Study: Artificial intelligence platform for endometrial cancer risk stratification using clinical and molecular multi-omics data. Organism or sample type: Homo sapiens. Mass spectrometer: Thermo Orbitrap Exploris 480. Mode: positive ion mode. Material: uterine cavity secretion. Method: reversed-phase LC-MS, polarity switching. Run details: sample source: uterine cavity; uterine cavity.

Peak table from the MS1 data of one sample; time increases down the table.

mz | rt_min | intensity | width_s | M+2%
952.678 | 9.26 | 6.0e5 | 6 | -
334.310 | 9.26 | 5.6e5 | 5 | -
72.081 | 9.27 | 8.9e6 | 7 | -
536.407 | 9.27 | 1.6e6 | 4 | -
830.553 | 9.27 | 1.5e6 | 15 | -
294.316 | 9.27 | 1.1e6 | 4 | -
1042.770 | 9.27 | 1.0e6 | 4 | -
701.191 | 9.27 | 1.0e6 | 3 | -
405.357 | 9.28 | 3.0e6 | 3 | -
422.384 | 9.28 | 1.9e6 | 5 | -
456.404 | 9.28 | 1.8e6 | 4 | -
625.519 | 9.28 | 1.4e6 | 18 | -
615.456 | 9.28 | 1.4e6 | 3 | -
427.339 | 9.28 | 1.3e6 | 3 | -
87.288 | 9.28 | 1.2e6 | 13 | -
503.409 | 9.28 | 1.2e6 | 4 | -
706.538 | 9.28 | 1.0e6 | 13 | -
721.507 | 9.28 | 9.7e5 | 11 | -
769.237 | 9.28 | 8.6e5 | 4 | -
813.546 | 9.28 | 8.4e5 | 14 | -
701.860 | 9.28 | 7.0e5 | 5 | -
185.077 | 9.28 | 5.0e5 | 20 | -
521.420 | 9.29 | 3.8e6 | 3 | -
599.503 | 9.29 | 3.1e6 | 16 | -
746.605 | 9.29 | 1.6e6 | 17 | -
653.530 | 9.29 | 1.5e6 | 3 | -
355.070 | 9.29 | 1.3e6 | 3 | -
628.195 | 9.29 | 1.2e6 | 3 | -
371.101 | 9.29 | 1.2e6 | 3 | -
570.457 | 9.29 | 7.8e5 | 21 | -
676.234 | 9.29 | 7.8e5 | 16 | -
72.081 | 9.30 | 9.5e6 | 3 | -
617.460 | 9.30 | 6.9e6 | 3 | -
595.478 | 9.30 | 6.3e6 | 3 | -
633.431 | 9.30 | 2.6e6 | 3 | -
74.097 | 9.30 | 2.0e6 | 71 | -
593.442 | 9.30 | 1.7e6 | 3 | -
100.076 | 9.30 | 9.2e5 | 17 | -
200.164 | 9.30 | 8.1e5 | 30 | -
773.624 | 9.31 | 1.3e6 | 25 | -
